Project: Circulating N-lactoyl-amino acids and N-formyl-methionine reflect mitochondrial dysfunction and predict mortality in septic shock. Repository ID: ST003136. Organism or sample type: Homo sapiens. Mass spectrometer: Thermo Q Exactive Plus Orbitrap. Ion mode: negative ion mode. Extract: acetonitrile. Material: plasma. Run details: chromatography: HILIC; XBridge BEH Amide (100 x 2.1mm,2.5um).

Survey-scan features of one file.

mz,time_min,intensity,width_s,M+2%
362.084,4.34,6.1e5,5,-
212.002,4.34,3.7e5,7,-
539.250,4.34,3.5e5,12,-
350.039,4.34,3.4e5,7,-
384.080,4.34,3.0e5,6,-
449.068,4.34,3.0e5,5,-
184.013,4.34,2.9e5,7,-
412.039,4.34,2.0e5,7,-
124.023,4.34,1.9e5,6,-
394.029,4.34,1.0e5,6,-
407.069,4.34,8.0e4,11,-
242.972,4.34,7.8e4,8,-
527.213,4.34,7.0e4,7,-
416.011,4.34,6.8e4,7,-
244.083,4.36,7.8e5,6,-
140.010,4.36,7.7e5,8,-
254.080,4.36,7.3e5,5,-
200.104,4.36,6.2e5,12,-
139.026,4.36,3.5e5,8,-
131.046,4.36,3.1e5,7,-
97.005,4.36,2.4e5,8,-
256.077,4.36,2.3e5,4,-
281.099,4.36,1.9e5,5,-
462.173,4.36,1.8e5,5,-
280.059,4.36,1.3e5,5,-
367.039,4.36,9.8e4,6,-
112.999,4.36,9.0e4,26,-
231.018,4.36,8.1e4,4,-
300.952,4.36,5.6e4,5,-
234.976,4.36,5.0e4,41,-
165.005,4.38,8.5e5,11,-
154.062,4.38,6.0e5,6,-
613.360,4.38,4.3e5,6,-
389.021,4.38,2.9e5,6,-
207.087,4.38,2.6e5,4,-
393.115,4.38,2.6e5,6,-
247.063,4.38,2.2e5,6,-
165.077,4.38,2.1e5,7,-
96.021,4.38,2.0e5,9,-
98.949,4.38,1.6e5,5,-
510.230,4.38,1.3e5,8,-
285.146,4.38,1.2e5,6,-
376.200,4.38,8.9e4,5,-
439.136,4.38,7.6e4,7,-
250.074,4.38,6.0e4,6,-
261.029,4.40,1.3e6,6,-
101.061,4.40,1.1e6,37,-
127.040,4.40,1.0e6,5,-
142.051,4.40,7.9e5,6,-
280.071,4.40,3.9e5,7,-
276.091,4.40,2.8e5,6,-
144.030,4.40,2.5e5,6,-
300.040,4.40,2.0e5,5,-
240.975,4.40,1.8e5,11,-
282.068,4.40,1.3e5,7,-
252.065,4.40,1.2e5,5,-
265.019,4.40,9.4e4,11,-
204.998,4.40,8.7e4,10,-
307.091,4.40,7.7e4,7,-
528.164,4.40,7.2e4,7,-
253.019,4.40,6.7e4,5,-
267.994,4.40,5.3e4,6,-
326.097,4.40,5.1e4,5,-
155.002,4.42,7.0e5,49,-
156.067,4.42,1.6e5,7,-
194.906,4.42,1.3e5,7,-
225.113,4.42,1.0e5,6,-
170.068,4.42,8.5e4,5,-
223.009,4.42,7.2e4,8,-
301.057,4.42,6.2e4,6,-
185.057,4.42,5.9e4,8,-
177.077,4.42,5.8e4,11,-
195.064,4.44,4.3e5,5,-
212.091,4.44,3.8e5,6,-
174.077,4.44,3.2e5,5,-
288.091,4.44,2.7e5,5,-
172.062,4.44,2.3e5,6,-
131.084,4.44,2.0e5,6,-
309.086,4.44,2.0e5,5,-
233.026,4.44,1.6e5,5,-
259.130,4.44,1.4e5,5,-
170.080,4.44,1.3e5,6,-
208.935,4.44,1.2e5,6,-
229.119,4.44,1.0e5,5,-
152.058,4.44,1.0e5,5,-
172.958,4.44,9.7e4,19,-
267.124,4.44,8.6e4,5,-
527.287,4.44,8.4e4,13,-
414.171,4.44,7.7e4,7,-
258.063,4.44,7.4e4,10,-
149.051,4.44,7.3e4,8,-
263.013,4.44,6.0e4,10,-
114.056,4.44,5.8e4,25,-
226.084,4.44,5.7e4,7,-
115.921,4.44,5.5e4,10,-
74.962,4.44,5.5e4,6,-
83.025,4.46,1.3e6,35,-
212.024,4.46,4.0e5,5,-
99.007,4.46,2.6e5,26,-
181.010,4.46,2.3e5,13,-
116.973,4.46,2.3e5,11,-
219.078,4.46,1.8e5,8,-
300.084,4.46,1.5e5,6,-
246.981,4.46,1.1e5,11,-
336.061,4.46,9.7e4,6,-
109.041,4.46,9.1e4,49,-
158.046,4.46,9.1e4,8,-
204.971,4.46,7.3e4,10,-
351.178,4.46,5.4e4,5,-
157.037,4.46,4.8e4,11,-
98.025,4.48,8.3e5,6,-
152.996,4.48,6.7e5,5,-
181.037,4.48,5.1e5,6,-
283.078,4.48,4.8e5,8,-
231.099,4.48,4.7e5,11,-
218.020,4.48,2.3e5,4,-
243.049,4.48,2.0e5,5,-
183.027,4.48,1.1e5,6,-
155.058,4.48,1.1e5,5,-
282.156,4.48,7.4e4,6,-
117.929,4.48,6.8e4,15,-
141.011,4.48,5.4e4,21,-
305.023,4.48,4.8e4,7,-
381.152,4.50,1.2e6,5,-
187.072,4.50,6.8e5,6,-
309.100,4.50,5.7e5,7,-
124.002,4.50,2.9e5,46,-
175.061,4.50,2.1e5,5,-
312.130,4.50,2.0e5,5,-
234.044,4.50,1.9e5,6,-
242.065,4.50,1.5e5,5,-
308.104,4.50,1.5e5,7,-
194.067,4.50,1.5e5,6,-
252.089,4.50,1.3e5,5,-
304.044,4.50,1.3e5,8,-
255.035,4.50,1.1e5,7,-
280.104,4.50,9.7e4,7,-
118.970,4.50,9.1e4,12,-
174.041,4.50,8.4e4,11,-
303.118,4.50,5.9e4,12,-
183.077,4.52,1.2e6,7,-
282.005,4.52,7.1e5,7,-
211.082,4.52,6.8e5,6,-
102.056,4.52,5.8e5,6,-
157.051,4.52,4.5e5,5,-
100.077,4.52,3.6e5,6,-
243.099,4.52,3.3e5,7,-
249.079,4.52,2.9e5,6,-
237.065,4.52,2.7e5,5,-
233.057,4.52,2.6e5,7,-
220.083,4.52,2.6e5,10,-
422.178,4.52,2.6e5,5,-
143.035,4.52,2.4e5,5,-
126.056,4.52,2.1e5,6,-
380.137,4.52,2.0e5,6,-
137.036,4.52,1.9e5,7,-
293.105,4.52,1.9e5,5,-
370.136,4.52,1.8e5,11,-
382.136,4.52,1.8e5,6,-
264.084,4.52,1.3e5,5,-
165.077,4.52,1.3e5,7,-
262.019,4.52,1.1e5,8,-
339.110,4.52,1.0e5,7,-
166.049,4.52,9.8e4,6,-
379.997,4.52,9.8e4,5,-
525.059,4.52,8.1e4,8,-
223.070,4.52,7.9e4,5,-
297.979,4.52,6.6e4,6,-
236.971,4.52,5.5e4,7,-
98.061,4.52,5.4e4,5,-
250.987,4.52,5.4e4,5,-
543.282,4.52,5.1e4,5,-
200.043,4.52,4.7e4,10,-
74.025,4.54,1.3e6,8,-
142.051,4.54,8.7e5,7,-
369.134,4.54,3.6e5,5,-
176.056,4.54,2.9e5,6,-
300.112,4.54,2.8e5,5,-
337.125,4.54,2.5e5,4,-
185.013,4.54,2.4e5,4,-
229.072,4.54,1.9e5,6,-
392.131,4.54,1.9e5,8,-
235.063,4.54,1.5e5,4,-
208.976,4.54,1.5e5,7,-
138.017,4.54,1.5e5,5,-
398.140,4.54,1.5e5,6,-
230.047,4.54,1.4e5,6,-
394.136,4.54,1.3e5,6,-
113.036,4.54,1.2e5,12,-
199.059,4.54,1.0e5,18,-
363.141,4.54,9.1e4,6,-
253.045,4.54,9.0e4,5,-
181.062,4.54,5.2e4,7,-
77.021,4.56,1.0e6,6,-
203.037,4.56,9.6e5,4,-
340.125,4.56,7.4e5,6,-
278.093,4.56,5.5e5,5,-
222.135,4.56,5.4e5,19,-
120.996,4.56,4.4e5,6,-
150.040,4.56,3.0e5,7,-
220.063,4.56,1.9e5,8,-
285.094,4.56,1.8e5,6,-
201.038,4.56,1.7e5,7,-
223.020,4.56,1.5e5,13,-
198.008,4.56,1.4e5,6,-
132.030,4.56,1.3e5,11,-
304.085,4.56,1.3e5,6,-
383.167,4.56,1.0e5,6,-
363.124,4.56,9.7e4,7,-
188.036,4.56,9.5e4,6,-
321.130,4.56,8.6e4,7,-
278.070,4.56,7.0e4,9,-
282.120,4.56,6.1e4,5,-
222.098,4.58,1.0e6,7,-
310.108,4.58,8.5e5,6,-
342.141,4.58,6.9e5,5,-
102.020,4.58,6.7e5,8,-
367.136,4.58,6.3e5,5,-
365.120,4.58,5.6e5,5,-
246.067,4.58,5.3e5,5,-
217.053,4.58,4.4e5,5,-
82.030,4.58,4.4e5,8,-
88.004,4.58,3.6e5,6,-
374.113,4.58,3.0e5,5,-
372.097,4.58,2.8e5,6,-
136.077,4.58,2.5e5,9,-
350.126,4.58,2.5e5,5,-
346.126,4.58,1.5e5,7,-
428.141,4.58,1.5e5,5,-
335.079,4.58,1.4e5,5,-
115.004,4.58,1.3e5,11,-
216.056,4.58,1.2e5,5,-
277.074,4.58,1.1e5,6,-
194.046,4.58,1.0e5,13,-
299.099,4.58,9.3e4,5,-
104.027,4.58,6.8e4,7,-
185.046,4.58,6.5e4,7,-
467.157,4.58,5.7e4,13,-
328.108,4.58,4.9e4,6,-
311.062,4.60,2.9e5,7,-
223.009,4.60,2.5e5,6,-
132.997,4.60,2.2e5,8,-
235.082,4.60,1.2e5,14,-
275.077,4.60,1.0e5,9,-
161.082,4.60,9.2e4,5,-
265.056,4.60,7.8e4,7,-
318.997,4.60,7.7e4,5,-
145.032,4.60,7.4e4,7,-
811.047,4.60,6.3e4,6,-
368.120,4.60,6.0e4,6,-
451.988,4.60,6.0e4,6,-
324.058,4.60,5.9e4,5,-
539.139,4.62,7.5e5,6,-
147.066,4.62,5.5e5,5,-
121.992,4.62,5.4e5,5,-
412.039,4.62,5.4e5,7,-
259.013,4.62,4.5e5,5,-
416.011,4.62,3.9e5,8,11
211.001,4.62,3.6e5,5,-
100.041,4.62,3.2e5,9,-
434.021,4.62,3.0e5,8,-
437.034,4.62,2.6e5,6,-
464.102,4.62,2.2e5,7,-
127.051,4.62,2.1e5,5,-
410.060,4.62,2.0e5,6,-
212.002,4.62,1.8e5,6,-
368.049,4.62,1.7e5,6,-
215.104,4.62,1.6e5,6,-
430.005,4.62,1.5e5,8,-
305.088,4.62,1.2e5,6,-
124.023,4.62,1.2e5,6,-
789.065,4.62,8.4e4,5,-
282.996,4.62,7.3e4,5,-
199.072,4.62,7.0e4,17,-
208.006,4.62,6.5e4,5,-
192.034,4.62,6.4e4,11,-
193.023,4.62,6.4e4,8,-
163.008,4.62,5.8e4,5,-
432.002,4.62,5.7e4,5,-
777.181,4.64,1.7e5,6,-
319.021,4.64,1.6e5,6,-
316.051,4.64,1.6e5,6,-
261.109,4.64,1.6e5,6,-
511.108,4.64,9.8e4,5,-
168.012,4.64,9.4e4,6,-
320.144,4.64,9.1e4,5,-
195.034,4.64,8.7e4,7,-
359.056,4.64,8.2e4,6,-
173.075,4.64,5.6e4,5,-
297.028,4.64,4.7e4,6,-
267.117,4.66,1.2e6,7,-
176.093,4.66,1.2e6,6,-
250.076,4.66,6.8e5,8,-
338.155,4.66,6.0e5,6,-
326.125,4.66,3.5e5,6,-
294.129,4.66,2.6e5,7,-
499.224,4.66,2.3e5,5,-
543.281,4.66,2.2e5,6,-
332.145,4.66,1.7e5,6,-
94.981,4.66,1.6e5,53,-
210.077,4.66,1.6e5,6,-
464.147,4.66,1.4e5,6,-
173.082,4.66,1.3e5,18,-
765.297,4.66,1.2e5,5,-
283.030,4.66,9.1e4,25,-
418.121,4.66,8.9e4,5,-
293.133,4.66,6.0e4,5,-
114.936,4.66,5.3e4,34,-
225.088,4.68,1.6e5,11,-
378.111,4.68,8.8e4,6,-
213.113,4.68,8.1e4,11,-
314.136,4.68,7.4e4,5,-
291.109,4.68,7.0e4,9,-
100.986,4.68,6.7e4,21,-
401.157,4.68,4.7e4,7,-
245.043,4.70,4.3e5,9,-
211.073,4.70,3.2e5,8,-
140.072,4.70,2.3e5,8,-
209.057,4.70,1.3e5,6,-
354.104,4.70,7.2e4,6,-
167.083,4.70,6.0e4,7,-
204.014,4.72,4.5e5,6,-
577.068,4.72,2.4e5,7,-
565.184,4.72,1.9e5,8,-
283.078,4.72,1.9e5,7,-
226.058,4.72,1.6e5,8,-
247.041,4.72,1.4e5,9,-
266.014,4.72,1.1e5,8,-
587.166,4.72,1.1e5,6,-
245.114,4.72,1.0e5,7,-
599.051,4.72,9.7e4,7,-
209.067,4.72,8.2e4,8,-
490.073,4.72,6.7e4,5,-
286.017,4.72,6.4e4,8,-
244.006,4.72,5.8e4,7,-
259.013,4.74,3.8e5,6,-
248.078,4.74,3.3e5,7,-
403.122,4.74,3.0e5,7,-
199.098,4.74,2.2e5,7,-
504.134,4.74,1.2e5,11,-
294.994,4.74,1.0e5,12,-
384.115,4.74,8.0e4,8,-
189.077,4.74,7.4e4,7,-
272.063,4.74,7.1e4,11,-
409.035,4.74,6.6e4,8,-
427.127,4.74,4.8e4,6,-
468.171,4.76,6.0e5,6,-
327.066,4.76,4.5e5,6,-
214.102,4.76,3.7e5,6,-
211.001,4.76,3.3e5,7,-
122.000,4.76,2.6e5,8,-
561.120,4.76,2.2e5,6,-
305.039,4.76,2.0e5,6,-
458.110,4.76,1.9e5,5,-
166.003,4.76,1.7e5,8,-
201.113,4.76,1.3e5,6,-
198.023,4.76,1.3e5,6,-
376.063,4.76,9.4e4,5,-
156.030,4.76,9.2e4,7,-
766.141,4.76,8.5e4,5,-
270.966,4.76,7.9e4,5,-
480.092,4.76,7.7e4,5,-
241.988,4.76,5.5e4,7,-
158.939,4.76,4.8e4,15,-
198.992,4.76,4.5e4,12,-
365.071,4.78,9.9e5,7,-
592.075,4.78,6.5e5,7,-
385.088,4.78,5.1e5,7,-
397.116,4.78,3.7e5,7,-
262.070,4.78,3.6e5,7,-
112.015,4.78,3.6e5,11,-
247.082,4.78,2.7e5,13,-
307.084,4.78,2.7e5,8,-
339.056,4.78,2.4e5,8,-
403.027,4.78,2.4e5,7,-
322.065,4.78,2.1e5,7,-
140.023,4.78,1.9e5,9,-
673.192,4.78,1.8e5,6,-
590.110,4.78,1.4e5,5,-
163.040,4.78,1.4e5,7,-
383.123,4.78,1.2e5,5,-
395.100,4.78,1.2e5,11,-
797.096,4.78,1.1e5,5,-
396.119,4.78,1.1e5,7,-
261.055,4.78,1.0e5,5,-
357.084,4.78,9.7e4,7,-
157.026,4.78,9.3e4,9,-
202.049,4.78,9.0e4,6,-
181.064,4.78,7.7e4,5,-
226.987,4.78,7.6e4,8,-
164.019,4.78,6.8e4,5,-
119.050,4.78,6.5e4,5,-
338.060,4.78,6.5e4,6,-
181.000,4.78,5.1e4,14,-
445.012,4.78,4.9e4,6,-
360.130,4.80,6.5e5,5,-
541.265,4.80,5.2e5,6,-
264.035,4.80,4.6e5,9,-
111.031,4.80,4.2e5,8,-
324.073,4.80,3.4e5,8,-
